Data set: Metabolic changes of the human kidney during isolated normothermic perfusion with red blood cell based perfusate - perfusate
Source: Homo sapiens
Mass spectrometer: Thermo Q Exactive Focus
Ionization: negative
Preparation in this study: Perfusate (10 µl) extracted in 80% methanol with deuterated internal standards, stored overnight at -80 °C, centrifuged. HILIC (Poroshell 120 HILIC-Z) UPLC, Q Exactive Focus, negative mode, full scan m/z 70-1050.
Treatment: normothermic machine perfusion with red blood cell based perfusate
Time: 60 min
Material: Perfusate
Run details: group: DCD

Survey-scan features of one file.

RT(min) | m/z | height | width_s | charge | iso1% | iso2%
23.50 | 163.040 | 3.9e4 | 1 | - | - | -
23.50 | 143.916 | 3.9e4 | 7 | - | - | -
23.50 | 159.939 | 3.8e4 | 8 | - | - | -
23.50 | 209.130 | 3.7e4 | 9 | - | - | -
23.50 | 189.140 | 3.7e4 | 9 | - | - | -
23.50 | 161.108 | 3.4e4 | 9 | - | - | -
23.50 | 145.077 | 3.3e4 | 9 | - | - | -
23.50 | 142.020 | 3.2e4 | 10 | - | - | -
23.50 | 143.071 | 3.1e4 | 2 | - | - | -
23.50 | 150.056 | 3.0e4 | 2 | - | - | -
23.51 | 151.040 | 2.8e5 | 1 | 1 | 9 | -
23.51 | 85.999 | 2.1e5 | 8 | - | - | -
23.51 | 162.914 | 1.2e5 | 7 | 1 | 10 | -
23.51 | 197.061 | 1.0e5 | 1 | - | - | -
23.51 | 115.921 | 9.5e4 | 8 | - | - | -
23.51 | 397.108 | 7.3e4 | 2 | 1 | 26 | -
23.51 | 289.087 | 6.2e4 | 2 | - | - | -
23.51 | 149.061 | 6.1e4 | 2 | - | - | -
23.51 | 227.071 | 6.0e4 | 1 | - | - | -
23.51 | 86.025 | 5.9e4 | 2 | - | - | -
23.51 | 159.919 | 5.7e4 | 7 | - | - | -
23.51 | 381.113 | 5.5e4 | 1 | - | - | -
23.51 | 141.924 | 5.5e4 | 3 | - | - | -
23.51 | 257.939 | 5.1e4 | 1 | - | - | -
23.51 | 243.066 | 5.0e4 | 2 | - | - | -
23.51 | 165.055 | 3.7e4 | 1 | - | - | -
23.55 | 116.928 | 2.8e5 | 8 | - | - | -
23.68 | 166.054 | 3.2e4 | 21 | - | - | -
23.71 | 155.002 | 2.4e5 | 31 | - | - | -
23.85 | 133.066 | 7.3e4 | 30 | 1 | 9 | -
23.91 | 283.264 | 8.1e4 | 36 | - | - | -
23.91 | 73.029 | 3.2e4 | 10 | - | - | -
23.92 | 161.913 | 6.4e4 | 31 | - | - | -
24.00 | 349.074 | 1.0e5 | 33 | 1 | 10 | 2
24.01 | 245.895 | 2.2e5 | 24 | 1 | 4 | 13
24.01 | 244.897 | 1.3e5 | 23 | - | - | -
24.01 | 146.966 | 1.2e5 | 26 | - | - | -
24.20 | 248.893 | 3.1e4 | 4 | - | - | -
24.30 | 133.066 | 7.6e4 | 2 | - | - | -
24.35 | 155.002 | 9.7e4 | 2 | - | - | -
